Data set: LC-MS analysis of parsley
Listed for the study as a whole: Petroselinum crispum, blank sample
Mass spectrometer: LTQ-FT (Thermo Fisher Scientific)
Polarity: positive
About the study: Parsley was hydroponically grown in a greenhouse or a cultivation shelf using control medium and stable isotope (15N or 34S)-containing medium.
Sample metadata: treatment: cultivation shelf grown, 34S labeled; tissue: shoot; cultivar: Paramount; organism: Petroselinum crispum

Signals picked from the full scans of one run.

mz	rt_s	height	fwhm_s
673.4316	5513	4.0e4	58
964.8263	5513	2.9e4	300
407.1117	5513	2.2e4	15
910.4691	5518	4.2e4	22
295.2264	5518	3.6e4	22
670.4193	5518	2.7e4	35
505.3521	5518	2.5e4	18
705.3604	5521	1.5e5	26
689.3849	5521	7.0e4	26
487.3413	5521	3.8e4	22
277.2159	5521	2.2e4	26
667.4074	5521	2.0e4	25
684.4311	5523	1.2e5	26
649.3939	5523	3.3e4	20
883.5048	5535	2.5e4	18
900.5284	5538	2.9e4	25
543.1785	5541	5.7e4	21
522.2495	5541	4.3e4	18
718.4664	5541	2.2e4	56
815.4694	5546	5.3e4	25
505.2223	5546	5.1e4	21
794.5456	5546	4.1e4	24
759.5107	5546	3.5e4	21
536.2671	5546	2.5e4	18
636.4424	5546	2.4e4	21
1072.5694	5563	4.2e4	33
900.5372	5563	2.9e4	17
831.4216	5577	3.9e4	35
441.3730	5577	3.7e4	23
726.4426	5577	3.6e4	19
1026.5366	5577	2.5e4	151
423.3621	5579	4.6e4	27
747.3714	5579	4.0e4	19
834.6393	5579	3.5e4	78
475.3762	5579	2.2e4	29
1078.2331	5582	4.5e4	31
396.2222	5582	2.0e4	59
652.1585	5586	2.5e4	161
810.4881	5586	2.2e4	32
752.3838	5590	3.4e4	26
